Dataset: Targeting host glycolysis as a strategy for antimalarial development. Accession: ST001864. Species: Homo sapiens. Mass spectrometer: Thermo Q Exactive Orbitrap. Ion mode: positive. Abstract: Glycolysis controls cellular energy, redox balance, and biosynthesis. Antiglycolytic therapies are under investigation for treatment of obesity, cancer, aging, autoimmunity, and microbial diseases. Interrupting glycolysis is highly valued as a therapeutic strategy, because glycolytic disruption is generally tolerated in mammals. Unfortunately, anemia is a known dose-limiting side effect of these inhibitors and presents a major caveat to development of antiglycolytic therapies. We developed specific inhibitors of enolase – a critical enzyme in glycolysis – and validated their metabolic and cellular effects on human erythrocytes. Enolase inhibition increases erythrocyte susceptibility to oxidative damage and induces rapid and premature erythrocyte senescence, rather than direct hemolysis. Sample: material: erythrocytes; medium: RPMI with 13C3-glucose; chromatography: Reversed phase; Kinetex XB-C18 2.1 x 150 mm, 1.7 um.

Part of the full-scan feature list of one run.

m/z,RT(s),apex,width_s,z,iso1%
105.070,43,5.0e4,14,-,-
213.110,43,4.8e4,7,-,-
301.141,44,3.1e5,9,-,-
195.994,44,7.4e4,51,-,-
213.147,44,6.1e4,15,-,-
129.070,44,6.1e4,28,-,-
195.949,45,1.6e5,25,-,-
217.195,45,8.1e4,13,-,-
74.063,45,7.2e4,3,-,-
95.061,45,5.6e4,8,-,-
208.178,45,8.6e4,14,-,-
213.941,45,8.5e4,47,-,-
231.211,45,8.2e4,15,-,-
100.014,45,7.8e4,7,-,-
129.055,45,7.8e4,15,-,-
205.159,45,6.4e4,5,-,-
152.115,45,5.3e4,10,-,-
207.159,46,1.5e5,18,-,-
163.965,46,1.4e5,25,-,-
175.148,46,1.0e5,17,-,-
128.971,46,8.2e4,24,-,-
257.248,46,8.0e4,21,-,-
215.912,46,7.5e4,22,-,-
191.180,46,7.2e4,11,-,-
209.190,46,5.8e4,21,-,-
189.164,46,5.6e4,9,-,-
158.972,46,5.0e4,5,-,-
143.959,47,3.0e5,26,-,-
153.956,47,2.3e5,26,-,-
90.948,47,1.4e5,25,-,-
152.128,47,1.0e5,23,-,-
118.943,47,8.0e4,20,-,-
79.055,47,6.4e4,11,-,-
173.117,47,5.6e4,11,-,-
247.206,48,6.6e4,9,-,-
150.014,48,5.6e4,7,-,-
210.933,49,1.3e5,23,-,-
118.968,49,1.2e5,25,-,-
98.962,49,1.0e5,29,-,-
258.887,49,1.0e5,22,-,-
293.855,49,7.6e4,18,-,-
100.014,49,7.6e4,3,-,-
204.967,49,1.2e5,28,-,-
181.951,49,1.1e5,25,-,-
223.944,49,1.0e5,25,-,-
140.996,50,1.4e5,24,-,-
145.955,50,1.2e5,26,-,-
266.233,50,5.7e4,11,-,-
163.050,50,4.8e4,6,-,-
201.008,51,1.9e5,34,-,-
116.967,51,1.6e5,29,-,-
238.928,51,1.5e5,23,-,-
89.941,51,1.0e5,25,-,-
172.977,51,2.4e5,31,-,-
108.518,51,9.7e4,21,-,-
303.884,51,7.3e4,15,-,-
308.091,51,5.8e4,23,-,-
112.019,52,2.0e5,20,-,-
117.935,52,1.1e5,27,-,-
236.939,52,8.3e4,19,-,-
155.975,52,8.0e4,26,-,-
79.026,52,7.8e4,9,-,-
122.548,52,7.4e4,7,-,-
179.972,52,7.2e4,16,-,-
187.960,52,5.8e4,7,-,-
392.288,52,5.5e4,7,-,-
139.982,53,3.0e5,34,-,-
126.956,53,1.5e5,34,-,-
122.020,53,6.6e4,24,-,-
143.118,53,6.3e4,3,-,-
241.216,53,5.3e4,11,-,-
156.991,53,1.5e5,22,-,-
133.975,53,1.3e5,26,-,-
112.967,53,1.1e5,23,-,-
120.024,53,8.0e4,23,-,-
144.982,53,7.7e4,31,-,-
111.985,53,7.6e4,30,-,-
98.014,53,7.4e4,16,-,-
125.964,53,6.8e4,26,-,-
217.957,53,6.5e4,6,-,-
158.003,53,5.8e4,21,-,-
142.991,53,5.3e4,7,-,-
186.981,54,2.5e5,26,-,-
117.960,54,1.7e5,26,-,-
202.988,54,1.3e5,18,-,-
126.972,54,8.9e4,32,-,-
174.977,54,6.5e4,9,-,-
135.970,54,5.5e4,3,-,-
141.984,55,1.8e5,26,-,-
111.969,55,1.2e5,22,-,-
72.938,55,8.0e4,23,-,-
217.003,55,7.7e4,16,-,-
156.966,55,2.7e5,34,-,-
159.962,55,1.1e5,26,-,-
140.962,55,1.1e5,23,-,-
227.983,55,9.0e4,31,-,-
251.829,56,3.0e5,7,-,-
89.508,56,6.6e4,9,-,-
182.985,57,3.4e5,22,-,-
112.539,58,3.4e5,5,-,-
207.986,58,3.2e5,4,-,-
250.961,58,3.2e5,4,-,-
161.014,58,2.8e5,3,-,-
203.007,58,2.7e5,4,-,-
184.970,58,2.5e5,4,-,-
137.998,58,2.5e5,4,-,-
182.033,58,2.2e5,4,-,-
264.910,58,1.8e5,3,-,-
91.028,58,1.7e5,7,-,-
198.209,58,1.7e5,5,-,-
102.116,58,1.5e5,7,-,-
95.546,58,1.4e5,3,-,-
114.559,58,1.3e5,4,-,-
97.512,58,1.3e5,24,-,-
181.988,58,1.3e5,5,-,-
109.020,58,1.0e5,22,-,-
79.520,58,9.8e4,15,-,-
244.166,58,9.6e4,3,-,-
116.002,58,8.8e4,17,-,-
216.951,59,3.5e5,5,-,-
262.913,59,3.4e5,3,-,-
208.955,59,3.4e5,3,-,-
254.987,59,3.3e5,3,-,-
77.009,59,3.3e5,6,-,-
186.061,59,3.2e5,5,-,-
239.967,59,3.0e5,3,-,-
93.603,59,3.0e5,7,-,-
174.025,59,2.9e5,5,-,-
221.931,59,2.8e5,3,-,-
192.062,59,2.8e5,5,-,-
71.532,59,2.7e5,5,-,-
98.551,59,2.7e5,5,-,-
249.926,59,2.7e5,4,-,-
84.039,59,2.5e5,6,-,-
149.030,59,2.3e5,3,-,-
160.046,59,2.3e5,5,-,-
177.025,59,2.3e5,4,-,-
161.030,59,2.2e5,4,-,-
172.046,59,2.2e5,3,-,-
137.012,59,2.1e5,5,-,-
74.034,59,1.9e5,5,-,-
165.051,59,1.9e5,4,-,-
92.026,59,1.8e5,3,-,-
202.971,59,1.8e5,3,-,-
89.546,59,1.7e5,5,-,-
159.014,59,1.7e5,3,-,-
101.532,59,1.6e5,3,-,-
120.981,59,1.6e5,4,-,-
234.962,59,1.5e5,3,-,-
170.067,59,1.5e5,3,-,-
114.988,59,1.5e5,3,-,-
186.634,59,1.5e5,5,-,-
115.012,59,1.3e5,3,-,-
184.961,59,1.2e5,25,-,-
172.181,59,1.1e5,6,-,-
80.035,59,3.4e5,8,-,-
108.558,59,3.3e5,4,-,-
286.959,59,1.8e5,4,-,-
257.978,59,1.5e5,3,-,-
92.542,60,1.4e5,4,-,-
183.062,60,1.2e5,4,-,-
112.087,61,2.3e5,8,-,-
96.923,61,1.6e5,3,-,-
159.149,61,1.2e5,4,-,-
273.168,61,9.7e4,6,-,-
213.146,61,2.7e5,11,-,-
334.911,61,2.6e5,5,-,-
201.072,61,2.5e5,5,-,-
123.595,61,2.2e5,7,-,-
248.871,61,2.1e5,5,-,-
223.054,61,1.7e5,3,-,-
217.047,61,1.6e5,12,-,-
204.220,61,1.3e5,4,-,-
185.129,61,1.3e5,4,-,-
266.842,61,1.3e5,5,-,-
229.155,61,1.3e5,5,-,-
114.893,61,1.2e5,3,-,-
245.234,61,1.2e5,6,-,-
250.950,61,1.2e5,3,-,-
199.131,61,1.1e5,9,-,-
291.977,61,9.8e4,3,-,-
402.899,62,1.9e5,5,-,-
386.925,62,1.8e5,3,-,-
470.887,62,1.4e5,3,-,-
232.897,62,1.2e5,3,-,-
206.955,62,1.0e5,3,-,-
140.068,62,9.6e4,6,-,-
340.932,63,3.4e5,5,-,-
264.845,63,2.5e5,6,-,-
220.931,63,2.3e5,5,-,-
96.043,63,2.2e5,11,-,-
213.110,63,1.6e5,11,-,-
103.000,63,1.4e5,10,-,-
209.115,63,9.0e4,6,-,-
576.843,63,3.4e5,5,-,-
472.816,63,3.3e5,5,-,-
660.804,63,3.2e5,5,-,-
644.830,63,3.1e5,5,-,-
245.079,63,3.0e5,12,-,-
676.778,63,2.9e5,5,-,-
